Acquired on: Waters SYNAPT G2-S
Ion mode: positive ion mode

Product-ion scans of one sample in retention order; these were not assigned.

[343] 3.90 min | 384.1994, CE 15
#MZ  Int.
107.0482  39
135.1151  47
138.9988  47
147.0112  100
158.0565  48
165.0755  43
172.9558  38
195.0017  56
208.0004  47
244.0477  38
265.9006  83
267.1020  42
289.8383  47
384.2041  52

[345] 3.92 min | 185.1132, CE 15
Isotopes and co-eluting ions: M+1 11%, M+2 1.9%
#MZ  Int.
105.0697  100
115.0531  65
126.0894  74
146.0691  52
153.0636  67
159.0417  59
169.0511  35

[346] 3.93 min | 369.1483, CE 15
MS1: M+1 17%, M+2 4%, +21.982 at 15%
#MZ  Int.
145.9796  41
160.9907  38
162.9984  39
179.0711  36
199.0046  35
251.8249  33
269.8377  34
271.0069  32
286.9863  38
287.0013  31
296.0322  31
313.1986  33
366.8283  32
369.1451  100

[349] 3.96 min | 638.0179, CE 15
#MZ  Int.
141.1027  65
145.0617  98
159.1121  47
183.1470  62
185.1656  45
214.0761  50
214.0818  73
339.1442  44
428.6820  51
487.2184  56
543.3102  62
562.3276  45
613.8685  100
632.3469  77

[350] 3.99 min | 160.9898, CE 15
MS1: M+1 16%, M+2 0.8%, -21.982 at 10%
#MZ  Int.
102.0411  60
102.0889  73
103.0570  89
115.0517  50
120.9717  66
121.0184  63
132.0544  100
133.0630  67

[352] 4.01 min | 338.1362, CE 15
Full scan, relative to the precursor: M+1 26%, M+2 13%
#MZ  Int.
117.0676  100
118.9609  52
151.0410  67
154.9980  55
157.9824  79
162.0533  72
167.0517  64
171.8578  97
191.9161  81
254.7297  76
258.9959  59
260.9901  67
261.1052  79
321.6561  53

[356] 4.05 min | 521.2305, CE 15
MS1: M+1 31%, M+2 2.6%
#MZ  Int.
131.0844  16
151.1535  16
199.0199  33
324.0806  14
329.2022  15
334.0701  12
345.1938  51
345.2020  72
346.2026  63
368.9857  14
405.2119  18
435.1352  13
451.2475  14
521.2324  100

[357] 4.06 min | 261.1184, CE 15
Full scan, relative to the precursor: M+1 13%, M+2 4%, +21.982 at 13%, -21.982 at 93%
#MZ  Int.
121.0126  6
125.0145  6
139.0031  11
151.9218  6
167.0714  100
168.0750  11
189.0577  6
194.0959  9
201.0347  7
204.0357  7
230.0716  72
231.0729  16
232.0677  40
248.9617  8

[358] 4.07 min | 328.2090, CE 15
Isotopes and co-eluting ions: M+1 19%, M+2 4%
#MZ  Int.
112.9963  14
124.9691  15
126.9829  24
140.9861  18
150.9149  19
180.0191  14
209.0479  40
209.8698  100
209.8792  17
227.0545  17
227.0616  21
227.8839  62
229.0116  15
264.9279  17

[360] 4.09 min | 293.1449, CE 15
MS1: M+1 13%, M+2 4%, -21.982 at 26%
#MZ  Int.
120.9982  9
132.1764  10
152.0301  17
157.0503  12
169.0582  13
198.0579  17
227.0004  9
244.2437  8
244.7858  11
248.1221  11
256.2842  12
264.0448  10
276.1233  18
293.1441  100

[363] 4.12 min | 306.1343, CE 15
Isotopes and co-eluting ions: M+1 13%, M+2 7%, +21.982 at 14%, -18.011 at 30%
#MZ  Int.
100.0215  10
105.0694  16
111.0432  12
121.0652  14
121.1000  28
122.1040  15
131.0844  55
146.0288  11
148.0714  11
149.0949  33
185.1156  18
209.8722  100
227.8816  14
250.8996  26

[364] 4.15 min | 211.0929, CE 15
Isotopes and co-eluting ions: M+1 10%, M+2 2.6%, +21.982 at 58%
#MZ  Int.
104.0611  31
110.9734  40
112.9878  29
128.0621  48
131.9646  36
138.9706  36
142.0768  31
155.0877  31
157.1002  100
166.0165  28
169.0829  27
173.0278  28
196.1331  26
197.0918  28

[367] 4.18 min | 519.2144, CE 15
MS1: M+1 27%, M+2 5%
#MZ  Int.
140.0030  61
140.9873  57
184.8387  64
211.0042  58
233.0094  51
250.0884  56
259.1028  84
281.0966  90
305.0768  74
309.0835  77
343.1829  93
344.1830  100
357.3830  75
361.7863  67

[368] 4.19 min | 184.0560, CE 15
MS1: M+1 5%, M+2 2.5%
#MZ  Int.
106.0737  23
108.0276  37
113.9852  40
121.9947  64
122.9738  19
124.0078  100
129.0641  31
141.0497  33
153.0656  20
154.9837  24
160.1175  23
167.0471  23
168.0679  36
171.0785  32

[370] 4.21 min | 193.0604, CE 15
#MZ  Int.
104.0489  52
112.0045  38
114.0311  98
120.0384  75
121.9906  60
124.0075  100
138.1087  38
140.9873  41
150.0237  40
150.0410  51
167.0861  40
168.0793  62
181.0620  40
185.0244  51

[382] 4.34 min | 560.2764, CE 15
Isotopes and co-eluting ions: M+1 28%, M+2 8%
#MZ  Int.
139.1128  15
183.9112  15
231.1011  15
237.0433  15
255.2847  14
256.0392  19
263.1046  15
300.9212  15
324.0816  17
382.7064  15
385.1941  100
387.1439  20
421.4925  21
519.2614  15

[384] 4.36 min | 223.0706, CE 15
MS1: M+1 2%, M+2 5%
#MZ  Int.
113.8410  65
114.9934  50
132.9026  100
133.9087  52
141.0678  39
141.9570  57
144.9621  37
163.1508  37
165.0650  45
178.0713  40
180.0372  42
193.8678  36
200.8496  44
208.0765  43

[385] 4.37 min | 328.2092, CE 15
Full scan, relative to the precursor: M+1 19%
#MZ  Int.
126.0980  9
144.1029  7
198.0863  7
209.8720  100
210.8734  8
211.8455  6
217.8454  6
226.8949  7
227.8819  43
245.8864  6
267.1001  9
283.8047  7
291.6791  8
292.2542  8

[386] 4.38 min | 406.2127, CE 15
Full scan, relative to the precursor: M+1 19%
#MZ  Int.
107.0848  64
117.0675  71
136.1230  58
178.2310  56
184.0177  47
233.1143  100
236.9779  67
248.8305  46
272.9147  55
275.7399  51
278.9522  53
333.0273  51
383.9816  40
406.2131  98

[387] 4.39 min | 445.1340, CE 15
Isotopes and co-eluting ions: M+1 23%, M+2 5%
#MZ  Int.
126.9690  71
149.0039  51
170.9283  53
179.1033  52
240.0106  69
242.9214  72
248.9593  67
251.0970  63
254.0192  52
279.0610  52
296.9481  100
297.1016  70
309.8831  64
384.9558  63

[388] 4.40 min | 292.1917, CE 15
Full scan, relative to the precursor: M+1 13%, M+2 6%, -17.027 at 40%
#MZ  Int.
105.0679  80
116.9953  58
119.0848  62
147.0796  65
150.1388  56
175.0749  62
179.0883  90
184.8976  65
186.9766  56
213.0610  56
214.0887  69
216.0934  77
239.0007  58
284.8773  100

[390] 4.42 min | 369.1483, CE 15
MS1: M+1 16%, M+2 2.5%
#MZ  Int.
114.9318  32
141.1119  31
172.9759  30
182.1194  25
193.9652  28
202.0067  25
202.8353  28
242.9101  35
297.9522  41
306.2218  32
324.1942  35
328.9164  35
355.1627  28
369.1460  100

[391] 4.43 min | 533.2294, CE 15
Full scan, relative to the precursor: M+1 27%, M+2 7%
#MZ  Int.
284.8036  6
297.1364  9
313.2138  21
314.2169  6
343.1893  6
357.2001  100
358.1989  7
358.2055  15
358.2441  7
453.3293  6
458.0228  8
492.0561  6
519.3174  8
533.2300  47

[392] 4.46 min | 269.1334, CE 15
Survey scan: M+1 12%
#MZ  Int.
127.0078  69
132.9035  90
141.0678  60
142.1718  62
150.9164  56
161.8886  69
163.0459  64
166.9328  100
171.0800  87
171.1068  58
188.0392  77
194.8631  75
210.8834  87
210.9914  73

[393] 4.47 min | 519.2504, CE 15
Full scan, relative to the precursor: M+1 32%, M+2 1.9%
#MZ  Int.
160.9870  33
161.0583  39
199.0232  29
209.1031  38
254.9600  33
286.1502  33
343.0006  30
343.1812  55
347.1434  31
387.7595  35
431.6585  35
473.9944  53
498.0207  41
519.2507  100

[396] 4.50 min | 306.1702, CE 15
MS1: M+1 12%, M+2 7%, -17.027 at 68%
#MZ  Int.
119.0840  13
121.0993  5
123.1080  6
129.0675  9
133.1001  7
147.1181  15
192.8698  8
209.8716  100
210.8764  9
211.8718  6
227.8796  9
228.8927  6
250.8988  14
268.9069  6

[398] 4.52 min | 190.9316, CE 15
#MZ  Int.
104.9572  100
107.0486  67
107.0885  51
116.9291  45
120.0814  45
131.0697  47
132.9034  39
133.9030  39
135.0425  53
147.9615  51
152.9018  80
165.0661  37
165.0716  56
186.0281  71

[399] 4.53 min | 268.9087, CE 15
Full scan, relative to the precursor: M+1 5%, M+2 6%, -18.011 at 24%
#MZ  Int.
132.9011  100
136.9163  66
142.1211  51
145.0150  54
149.9071  57
157.8849  81
169.0962  71
171.0798  64
203.8879  66
208.9083  66
209.0532  51
210.8786  76
213.1618  63
226.9227  58

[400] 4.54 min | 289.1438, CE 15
#MZ  Int.
116.0709  89
122.9495  62
123.9120  68
131.0471  70
145.0653  62
166.9330  74
177.9963  60
181.9765  100
194.8702  64
212.8658  60
264.8121  79
265.1590  83
275.0907  68
276.1203  77

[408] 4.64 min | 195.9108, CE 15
#MZ  Int.
111.8646  58
115.9821  46
118.0487  41
120.9539  46
124.0535  59
129.0591  48
131.1417  40
132.8964  53
138.0650  36
139.0737  100
141.0535  43
141.0670  48
147.1809  33
166.0640  48

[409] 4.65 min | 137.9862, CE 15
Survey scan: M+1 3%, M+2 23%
#MZ  Int.
109.6469  76
123.0649  64
127.6745  100

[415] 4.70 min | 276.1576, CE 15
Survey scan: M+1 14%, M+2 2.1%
#MZ  Int.
118.9188  43
121.0125  29
123.0437  83
133.9122  100
138.0923  40
149.0986  36
151.9198  30
152.1069  37
156.8899  50
160.9681  29
167.9157  70
194.1038  37
201.0443  31
276.1568  79

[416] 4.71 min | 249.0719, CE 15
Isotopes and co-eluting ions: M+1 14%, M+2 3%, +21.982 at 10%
#MZ  Int.
121.0198  7
132.9018  57
133.9064  33
134.8996  6
149.9058  100
150.0716  7
150.9115  7
150.9170  14
151.0309  7
167.0363  8
167.9131  21
168.9268  8
190.9307  23
228.9824  11

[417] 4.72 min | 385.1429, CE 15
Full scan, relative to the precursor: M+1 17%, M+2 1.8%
#MZ  Int.
120.0767  53
163.0020  100
166.0678  63
170.0718  69
174.2061  87
212.0149  61
214.8213  69
247.8834  50
251.9213  74
264.1365  55
288.8074  52
309.0260  69
322.9666  52
373.1089  63

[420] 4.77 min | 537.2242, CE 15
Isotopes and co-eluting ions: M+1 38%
#MZ  Int.
124.9527  11
159.0070  10
272.0494  13
343.1808  74
344.1949  10
347.1427  11
352.2608  25
361.1881  90
361.1958  100
361.2078  20
362.2019  51
363.2045  23
498.1263  11
520.9368  11

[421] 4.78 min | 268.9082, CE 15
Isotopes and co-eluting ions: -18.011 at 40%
#MZ  Int.
105.0684  89
119.0134  64
132.9032  95
147.9121  54
153.0212  51
154.0644  56
164.0306  79
181.0522  100
182.9345  49
194.9063  48
200.0699  75
210.1366  49
217.8802  77
241.0698  48

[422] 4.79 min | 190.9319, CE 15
#MZ  Int.
107.0563  41
119.0730  78
119.0813  38
152.9013  100
161.0936  78
173.0911  81

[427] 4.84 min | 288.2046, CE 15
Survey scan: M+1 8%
#MZ  Int.
129.0215  23
130.0817  26
144.1003  100
145.1017  29
145.1067  55
203.0691  39
209.8705  35
211.8686  36
223.0546  26
227.1303  26
228.1295  25
229.8737  45
241.1767  34
288.2063  51

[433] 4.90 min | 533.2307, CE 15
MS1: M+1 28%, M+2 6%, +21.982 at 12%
#MZ  Int.
170.9341  5
199.0202  20
289.0999  8
301.0350  10
319.0078  10
346.1011  7
353.8778  7
357.2012  100
357.2844  6
358.2037  45
437.0890  6
465.2203  6
497.1561  6
533.2291  51

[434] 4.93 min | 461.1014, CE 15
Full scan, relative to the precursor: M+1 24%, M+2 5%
#MZ  Int.
140.9178  13
142.9382  12
183.0816  18
215.1072  18
245.0471  13
270.8788  25
271.0894  14
285.0717  100
346.7795  13
350.9558  23
371.0607  12
383.1458  12
405.0174  12
428.2252  19

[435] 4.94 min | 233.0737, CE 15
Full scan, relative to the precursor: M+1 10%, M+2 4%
#MZ  Int.
130.9107  7
132.9029  100
133.9035  8
133.9122  10
134.9149  8
149.0241  9
149.9057  17
150.9129  41
150.9192  16
159.1169  10
167.9184  17
168.9242  10
186.0637  7
193.0554  8

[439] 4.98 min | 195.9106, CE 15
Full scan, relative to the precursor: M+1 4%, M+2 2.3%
#MZ  Int.
113.9646  23
116.9813  60
117.9619  34
123.0407  53
124.0645  43
132.0545  25
138.0625  100
138.9615  55
140.9576  37
145.9455  30
162.0196  48
169.1350  57
179.0126  45
184.1427  30

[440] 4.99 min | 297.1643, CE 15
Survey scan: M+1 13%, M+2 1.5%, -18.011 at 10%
#MZ  Int.
105.0325  60
110.9758  49
112.9921  47
119.0858  49
132.9045  75
136.9324  89
143.0715  100
160.9977  62
163.8192  66
169.0747  55
189.8701  53
213.8786  51
236.1075  49
248.0886  55

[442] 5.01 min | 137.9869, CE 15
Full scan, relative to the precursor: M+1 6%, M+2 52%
#MZ  Int.
100.9547  35
103.0076  58
113.9943  50
114.9807  42
115.0533  100

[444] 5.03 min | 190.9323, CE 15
#MZ  Int.
110.9194  41
123.0430  62
124.8315  50
134.8353  45
143.0373  52
145.0998  48
149.0622  100
150.0453  41
164.1732  50
164.9289  43
168.1071  48
172.0949  54
175.1880  43
179.0881  66

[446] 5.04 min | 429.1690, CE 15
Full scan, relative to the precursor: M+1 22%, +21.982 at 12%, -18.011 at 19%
#MZ  Int.
153.0695  22
158.0964  23
194.1574  24
236.0453  25
253.0821  19
253.1404  100
259.0963  20
274.8845  22
295.1164  22
312.8428  22
314.8725  39
343.0133  20
368.2887  20
409.8383  53

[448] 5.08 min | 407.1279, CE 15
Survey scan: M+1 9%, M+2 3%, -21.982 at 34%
#MZ  Int.
115.0552  46
131.0473  91
142.0191  26
167.0124  29
187.0374  33
218.0045  26
233.0241  89
233.1143  100
234.0278  68
234.1166  31
235.1278  48
276.0312  30
305.0937  36
390.1220  26

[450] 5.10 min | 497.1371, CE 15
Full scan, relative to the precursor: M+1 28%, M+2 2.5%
#MZ  Int.
115.9230  8
159.0127  5
178.9979  5
255.9552  6
257.0417  7
321.1069  100
322.1091  24
351.3406  8
362.0946  5
415.7816  6
447.0684  7
459.1307  5
468.2269  8
487.1613  6

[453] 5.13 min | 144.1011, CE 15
#MZ  Int.
101.9577  18
103.0149  32
103.0535  39
129.0340  39
144.1027  100

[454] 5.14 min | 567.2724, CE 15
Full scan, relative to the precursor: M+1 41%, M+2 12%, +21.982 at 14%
#MZ  Int.
391.2422  100
392.2466  29
393.2472  5
567.2727  23

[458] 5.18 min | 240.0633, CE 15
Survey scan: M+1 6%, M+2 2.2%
#MZ  Int.
115.0521  49
118.9182  26
119.0159  44
123.0831  44
134.0956  35
136.9299  28
149.9061  23
151.0731  100
151.0772  41
153.9170  29
159.8931  34
171.0833  27
194.0811  23
219.0359  31

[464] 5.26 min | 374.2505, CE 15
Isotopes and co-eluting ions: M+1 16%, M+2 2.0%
#MZ  Int.
107.9664  39
135.1195  53
144.0663  44
160.9990  52
197.1125  47
209.0974  61
216.0052  55
221.0431  41
241.0393  41
251.1046  45
264.1389  41
335.8362  58
356.1380  55
374.2535  100

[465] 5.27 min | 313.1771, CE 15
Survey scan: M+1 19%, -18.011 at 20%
#MZ  Int.
140.9149  85
147.9988  71
161.0585  66
181.8588  78
189.0883  63
190.8538  83
194.1074  71
195.9008  62
209.1641  85
215.1003  78
216.9539  59
221.8734  71
231.9731  100
255.8786  93

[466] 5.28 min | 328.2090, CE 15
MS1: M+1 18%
#MZ  Int.
127.0510  9
155.0103  7
205.0385  6
209.8731  100
210.8719  30
211.8782  11
211.8973  8
225.8516  6
227.8822  72
229.8674  9
229.8821  8
247.8879  14
267.8423  7
289.8449  7

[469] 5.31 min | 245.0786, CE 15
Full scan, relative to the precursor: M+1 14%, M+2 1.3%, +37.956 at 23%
#MZ  Int.
115.0537  71
116.0569  23
132.0820  6
141.0602  6
142.0633  36
142.0795  6
147.9126  12
157.0659  8
167.0308  9
170.0597  100
171.0630  27
177.0001  15
213.2197  10
236.2158  8

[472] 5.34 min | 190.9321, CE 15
#MZ  Int.
104.0486  61
119.0587  59
121.0631  78
123.9660  49
125.0247  37
128.0631  49
132.9021  37
135.0426  39
138.0651  40
150.0159  100
167.0160  76
168.9241  59
173.0249  75

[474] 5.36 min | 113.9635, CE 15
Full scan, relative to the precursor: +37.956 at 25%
#MZ  Int.
99.9944  85
101.9430  70
103.9711  80
107.1465  100
107.8793  75

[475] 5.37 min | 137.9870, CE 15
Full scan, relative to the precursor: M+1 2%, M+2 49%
#MZ  Int.
115.0532  93
115.1096  100

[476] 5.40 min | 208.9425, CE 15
#MZ  Int.
100.9890  34
120.0798  18
120.9549  21
127.0531  26
132.9027  100
138.9654  18
149.9040  27
149.9928  18
150.9067  23
150.9103  24
165.0700  21
167.9201  19
169.9256  31
193.1231  21

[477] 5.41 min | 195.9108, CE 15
#MZ  Int.
113.9632  82
118.9216  36
120.9524  47
127.0538  98
138.9641  100
151.0602  31
161.0576  47
171.9521  87

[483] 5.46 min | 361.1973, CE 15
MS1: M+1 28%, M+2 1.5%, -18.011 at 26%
#MZ  Int.
129.0708  81
142.0793  63
159.1135  60
173.0198  65
178.9803  63
184.0747  68
185.1197  56
223.1429  68
234.0621  81
256.3065  100
281.0281  75
284.0638  86
289.3390  63
301.0747  65

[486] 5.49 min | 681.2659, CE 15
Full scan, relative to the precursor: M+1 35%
#MZ  Int.
119.0091  4
203.0507  6
343.1870  3
361.0710  100
362.0758  17
363.0791  2
681.2661  41

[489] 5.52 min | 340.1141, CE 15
#MZ  Int.
132.9043  81
143.0842  57
144.9964  57
148.0380  80
170.0569  100
190.8768  61
203.1101  86
206.9948  61
207.0734  57
218.8630  57
258.9075  65
261.9798  73
274.1781  71
298.1300  90

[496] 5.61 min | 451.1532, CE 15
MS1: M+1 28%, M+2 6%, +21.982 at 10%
#MZ  Int.
138.0913  68
176.0243  51
223.0480  100
223.9890  59
229.0556  60
233.1366  75
239.0816  60
243.0076  65
243.0759  60
266.8755  51
315.1301  63
345.1494  57
382.8016  50
397.7226  51

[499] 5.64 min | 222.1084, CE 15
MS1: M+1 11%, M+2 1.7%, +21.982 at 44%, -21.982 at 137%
#MZ  Int.
115.0545  67
127.0412  51
153.8952  51
157.0645  57
162.1254  51
165.9936  53
166.0645  100
169.0990  69
180.8143  88
192.0654  47
196.0722  100
203.0825  71
206.0807  57
222.1078  80

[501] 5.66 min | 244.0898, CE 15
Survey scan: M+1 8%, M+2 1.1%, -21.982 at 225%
#MZ  Int.
103.0540  57
118.9657  63
125.0236  63
131.0506  51
145.0992  67
159.0091  100
160.0368  53
169.1003  67
176.0974  61
181.0532  55
188.0849  59
189.0687  63
198.0021  63
203.1080  80

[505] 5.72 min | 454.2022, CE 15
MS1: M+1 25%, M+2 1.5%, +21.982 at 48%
#MZ  Int.
113.0220  11
114.9839  8
136.0541  9
168.1355  8
187.9929  7
193.0833  7
236.0369  9
277.1731  14
278.1726  100
279.1520  8
279.1591  17
279.1769  30
281.1702  23
431.0739  7

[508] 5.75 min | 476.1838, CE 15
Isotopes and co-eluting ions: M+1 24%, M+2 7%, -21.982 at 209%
#MZ  Int.
157.1020  83
165.1140  69
218.0013  70
225.0635  91
239.0382  76
246.9294  91
261.0210  100
299.0818  78
300.1558  85
301.0635  83
301.7637  80
302.1438  85
303.1215  72
333.4085  94

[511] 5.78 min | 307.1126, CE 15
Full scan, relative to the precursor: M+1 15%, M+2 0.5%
#MZ  Int.
133.1003  6
135.0439  7
152.9905  6
158.8956  6
163.0396  6
163.0745  9
192.8705  9
203.9717  6
209.8722  100
210.8782  20
227.8825  35
250.8993  31
262.0753  7
268.9059  6

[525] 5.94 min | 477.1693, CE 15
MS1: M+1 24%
#MZ  Int.
165.0897  1
199.0194  2
300.1257  2
300.1335  2
300.1548  14
301.1393  54
301.1599  5
302.1436  12
477.1685  100

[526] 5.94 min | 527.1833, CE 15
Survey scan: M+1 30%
#MZ  Int.
109.0995  2
134.0941  3
145.0992  2
333.1640  2
351.1543  60
352.1554  6
353.1614  5
353.1720  11
353.1898  4
353.2274  2
393.1642  7
413.3142  3
491.1531  2
527.1860  100

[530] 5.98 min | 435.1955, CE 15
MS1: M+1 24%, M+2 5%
#MZ  Int.
118.9689  47
144.0924  32
159.0622  50
159.1158  33
163.1094  42
186.0002  33
191.1451  100
216.9733  33
217.0251  35
238.8561  34
259.1453  67
260.0912  50
261.1450  51
268.0724  45

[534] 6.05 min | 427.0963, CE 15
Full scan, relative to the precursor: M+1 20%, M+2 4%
#MZ  Int.
127.0342  23
127.0385  27
145.1017  14
159.1120  14
162.1101  14
195.2464  13
207.1021  14
251.0676  25
251.1017  15
251.1236  36
255.1554  100
281.1966  14
326.8395  14
369.4161  13

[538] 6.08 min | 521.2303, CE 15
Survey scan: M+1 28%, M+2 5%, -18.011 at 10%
#MZ  Int.
105.0680  26
175.0769  22
203.0697  26
224.1681  19
243.1696  31
266.7602  18
281.1873  17
283.2034  19
288.1574  47
289.0046  22
289.1623  18
329.2073  100
347.2191  55
408.1362  19

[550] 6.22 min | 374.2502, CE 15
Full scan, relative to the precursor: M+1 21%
#MZ  Int.
173.1294  78
186.1331  45
187.0735  54
197.1307  56
202.1277  51
235.1275  78
251.1494  48
255.1240  67
291.0931  51
318.0838  46
329.0371  47
331.1639  45
337.1267  61
374.2521  100

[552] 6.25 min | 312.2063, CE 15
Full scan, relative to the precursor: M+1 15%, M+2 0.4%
#MZ  Int.
106.0706  26
107.0478  45
108.0521  39
118.8540  25
121.1001  40
122.1032  74
130.0800  22
131.0845  59
144.1007  100
145.0991  26
145.1045  87
222.1314  23
227.1144  27
312.2035  27

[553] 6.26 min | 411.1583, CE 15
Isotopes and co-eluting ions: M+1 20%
#MZ  Int.
107.0477  48
131.0500  100
165.0894  69
184.0920  61
198.8745  55
210.1334  55
220.0064  55
225.0548  61
235.1287  46
237.1431  68
262.1799  51
299.0846  59
375.9100  87
395.1772  70

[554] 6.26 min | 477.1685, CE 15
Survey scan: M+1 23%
#MZ  Int.
301.1383  100
302.1416  20
303.1472  2
303.1531  3
477.1695  8

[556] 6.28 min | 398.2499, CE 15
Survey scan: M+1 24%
#MZ  Int.
135.0830  41
153.0196  49
154.0205  36
166.0841  47
221.1573  34
255.2075  72
315.0927  40
317.1031  100
318.1051  37
319.0996  37
343.1881  31
357.1113  32
359.2132  75
359.2253  34

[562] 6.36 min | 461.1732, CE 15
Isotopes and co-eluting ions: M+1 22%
#MZ  Int.
126.0243  9
127.1119  7
137.0596  32
145.0359  10
150.0350  7
173.0589  13
198.1392  8
203.0684  100
240.0866  8
288.1584  89
289.1595  12
290.0253  8
319.1440  10
400.1760  11

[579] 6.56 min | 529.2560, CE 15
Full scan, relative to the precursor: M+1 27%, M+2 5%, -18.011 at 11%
#MZ  Int.
178.0925  22
199.0156  26
201.0879  23
233.1546  27
261.1097  27
264.0933  22
308.2601  32
318.2018  24
353.2240  80
354.2304  34
355.1860  100
356.1906  38
357.1983  56
489.2354  30

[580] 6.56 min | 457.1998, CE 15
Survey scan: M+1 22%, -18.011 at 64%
#MZ  Int.
171.0470  43
191.9192  60
195.0839  38
217.9687  38
239.1463  42
264.0909  43
281.1648  69
281.1693  40
283.0942  100
283.1871  85
284.2217  39
315.3571  44
318.1092  48
457.2003  44

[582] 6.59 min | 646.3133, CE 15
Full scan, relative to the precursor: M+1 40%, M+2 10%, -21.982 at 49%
#MZ  Int.
395.2543  3
470.2833  100
471.2864  30
472.2876  6
646.3138  15

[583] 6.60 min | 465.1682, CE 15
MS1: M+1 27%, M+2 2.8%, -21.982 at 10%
#MZ  Int.
201.1485  12
205.9094  13
213.0885  12
220.0553  11
273.1158  22
289.1031  15
289.1299  22
289.1417  100
290.1408  13
291.1299  16
305.0757  12
332.1206  13
412.9990  14
448.1667  15

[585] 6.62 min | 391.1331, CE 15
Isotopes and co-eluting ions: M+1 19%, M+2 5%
#MZ  Int.
109.0776  79
119.0719  87
129.0893  87
136.9841  95
140.0653  71
149.0242  100
158.1079  82
163.1232  71
172.0426  86
186.0973  72
233.1513  64
240.1020  63
249.1109  82
259.0756  97

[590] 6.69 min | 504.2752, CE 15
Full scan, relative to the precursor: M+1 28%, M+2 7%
#MZ  Int.
329.1696  100
330.1731  21
331.1732  3

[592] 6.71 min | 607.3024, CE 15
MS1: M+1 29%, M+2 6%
#MZ  Int.
125.1161  37
307.1241  37
317.2238  30
324.2406  34
431.2695  56
431.2779  64
432.2759  61
433.1755  34
435.2276  30
435.2355  52
469.2420  56
487.0161  59
566.1983  100
607.2985  76

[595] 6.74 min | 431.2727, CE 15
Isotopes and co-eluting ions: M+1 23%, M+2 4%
#MZ  Int.
119.0851  1
137.9483  1
142.0871  1
161.1310  1
199.1485  1
255.1005  1
269.0046  1
339.2604  1
356.2657  1
393.2076  8
394.2121  2
398.1682  1
398.7880  1
431.2716  100

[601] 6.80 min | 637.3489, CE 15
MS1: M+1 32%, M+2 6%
#MZ  Int.
461.3187  100
462.3219  29
463.3318  6
489.3220  2
637.3483  27

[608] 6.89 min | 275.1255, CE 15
#MZ  Int.
105.0689  21
106.0727  27
110.9993  100
112.9995  38
118.0759  40
118.9603  25
121.1007  22
128.0048  24
159.1147  25
174.9582  24
180.0815  24
199.1519  42
201.0417  53
224.2089  28

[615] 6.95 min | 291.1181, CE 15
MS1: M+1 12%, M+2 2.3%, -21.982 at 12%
#MZ  Int.
105.0689  84
110.9734  100
118.0425  57
119.0481  57
121.1015  62
133.1037  75
140.0185  64
151.0314  66
152.9846  64
161.0616  59
185.0597  61
193.1573  57
194.0829  88
255.2101  91
